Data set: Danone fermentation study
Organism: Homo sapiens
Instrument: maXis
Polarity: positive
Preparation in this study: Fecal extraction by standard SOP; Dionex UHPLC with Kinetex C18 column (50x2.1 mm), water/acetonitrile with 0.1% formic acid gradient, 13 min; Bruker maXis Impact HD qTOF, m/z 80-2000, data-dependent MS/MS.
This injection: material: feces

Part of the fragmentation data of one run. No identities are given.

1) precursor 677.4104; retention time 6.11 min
272.856: 7; 337.103: 67; 338.109: 7; 365.136: 100
366.141: 23; 452.025: 6; 484.536: 7; 577.011: 9
658.056: 8; 677.409: 57

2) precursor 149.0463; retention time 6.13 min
77.038: 20; 105.033: 100; 114.095: 22; 121.028: 30

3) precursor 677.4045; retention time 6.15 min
89.088: 10; 164.929: 8; 203.131: 8; 325.071: 9
337.109: 38; 338.104: 23; 365.136: 100; 366.145: 18
631.408: 10; 677.409: 45

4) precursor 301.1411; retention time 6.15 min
142.119: 7; 172.940: 6; 202.969: 13; 241.023: 7
245.079: 6; 262.019: 7; 282.282: 19; 288.158: 10
299.355: 12; 301.143: 100

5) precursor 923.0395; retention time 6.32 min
229.919: 20; 319.933: 17; 321.928: 46; 413.933: 17
451.954: 17; 565.962: 27; 677.981: 61; 678.981: 24
789.988: 100; 790.996: 20

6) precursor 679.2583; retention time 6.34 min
124.086: 5; 243.100: 5; 264.168: 7; 337.103: 51
338.110: 18; 365.069: 5; 365.135: 100; 366.146: 12
367.150: 5; 677.417: 8

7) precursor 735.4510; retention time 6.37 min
133.087: 8; 173.116: 7; 322.874: 7; 365.138: 8
545.726: 9; 619.409: 7; 631.394: 9; 689.444: 11
732.501: 7; 735.451: 100

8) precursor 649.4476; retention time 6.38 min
115.963: 4; 337.107: 100; 338.068: 7; 338.110: 24
451.059: 5; 469.049: 7; 549.010: 4; 588.080: 4
630.571: 7; 649.446: 36

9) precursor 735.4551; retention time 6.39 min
260.860: 6; 530.489: 6; 538.998: 5; 600.407: 6
631.414: 5; 651.836: 5; 689.457: 14; 690.443: 5
691.442: 5; 735.453: 100

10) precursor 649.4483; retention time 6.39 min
149.064: 7; 164.929: 6; 203.136: 4; 337.062: 6
337.107: 100; 338.107: 19; 404.849: 5; 451.049: 7
469.054: 7; 649.448: 34

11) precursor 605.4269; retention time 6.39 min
142.952: 9; 151.087: 9; 242.293: 8; 337.106: 12
373.072: 7; 386.185: 7; 398.825: 7; 414.790: 8
571.448: 8; 605.424: 100

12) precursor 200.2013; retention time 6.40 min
84.084: 14; 84.958: 6; 98.061: 6; 98.984: 6
136.935: 5; 139.108: 4; 143.998: 5; 174.974: 8
182.185: 8; 200.203: 100

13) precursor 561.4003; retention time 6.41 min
176.948: 6; 250.898: 5; 337.097: 6; 432.840: 6
447.535: 8; 463.139: 10; 467.867: 6; 478.995: 6
519.043: 9; 561.395: 100

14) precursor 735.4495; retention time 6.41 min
136.935: 6; 305.165: 7; 378.071: 6; 421.179: 8
580.852: 7; 671.861: 8; 689.455: 18; 691.468: 5
714.479: 7; 735.454: 100

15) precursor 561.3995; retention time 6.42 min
164.932: 7; 218.949: 7; 287.901: 7; 288.062: 6
292.905: 6; 458.005: 7; 508.506: 7; 523.042: 9
544.688: 6; 561.397: 100

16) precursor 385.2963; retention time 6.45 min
196.854: 10; 266.897: 7; 285.067: 7; 285.249: 9
297.853: 8; 350.390: 7; 351.853: 7; 368.327: 7
383.114: 8; 385.291: 100

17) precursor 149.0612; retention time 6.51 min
105.033: 27; 125.527: 6; 149.059: 100

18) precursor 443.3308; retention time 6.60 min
101.069: 12; 124.937: 7; 163.070: 10; 172.948: 7
213.951: 6; 390.806: 9; 399.231: 9; 404.847: 7
415.214: 7; 443.337: 100

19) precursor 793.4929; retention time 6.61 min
164.928: 8; 224.897: 7; 337.107: 12; 338.110: 10
382.862: 11; 444.883: 8; 452.017: 8; 479.809: 8
747.489: 16; 793.499: 100

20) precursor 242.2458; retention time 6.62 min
85.100: 43; 140.174: 63; 142.950: 100; 190.963: 32
217.002: 36

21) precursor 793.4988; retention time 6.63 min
87.044: 6; 164.931: 8; 244.899: 6; 382.867: 11
501.335: 5; 548.786: 6; 747.489: 18; 748.495: 11
789.529: 13; 793.495: 100

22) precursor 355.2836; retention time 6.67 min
95.018: 9; 95.089: 8; 120.960: 6; 131.089: 10
238.900: 8; 252.915: 5; 274.896: 8; 331.304: 9
349.315: 11; 355.280: 100

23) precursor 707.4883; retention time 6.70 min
123.114: 5; 285.997: 6; 365.132: 19; 366.139: 7
442.850: 6; 451.037: 7; 520.911: 6; 625.333: 7
705.495: 9; 707.497: 100

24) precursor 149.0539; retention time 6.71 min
105.032: 100; 133.083: 16

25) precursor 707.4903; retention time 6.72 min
158.987: 10; 210.967: 9; 360.812: 7; 365.138: 46
366.132: 10; 467.231: 9; 498.085: 8; 679.154: 9
704.551: 15; 707.485: 100

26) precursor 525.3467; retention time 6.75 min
154.940: 7; 186.124: 7; 197.087: 7; 252.295: 10
266.873: 7; 270.937: 10; 276.159: 9; 509.403: 9
522.600: 12; 525.352: 100

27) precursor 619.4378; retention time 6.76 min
121.102: 10; 168.075: 9; 208.924: 12; 261.048: 8
311.953: 15; 337.125: 11; 394.048: 8; 399.317: 8
617.389: 9; 619.444: 100

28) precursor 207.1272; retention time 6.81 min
124.086: 10; 148.087: 26; 149.065: 7; 149.093: 24
165.114: 87; 166.096: 5; 166.115: 5; 207.124: 100

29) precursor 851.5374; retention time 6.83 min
87.039: 9; 324.847: 6; 662.246: 7; 694.989: 6
747.506: 5; 805.517: 12; 808.005: 15; 847.623: 7
850.022: 7; 851.534: 100

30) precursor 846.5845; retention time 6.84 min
87.045: 42; 175.986: 22; 403.070: 20; 451.058: 20
678.798: 28; 685.141: 20; 786.032: 20; 806.532: 20
807.998: 100; 846.586: 67
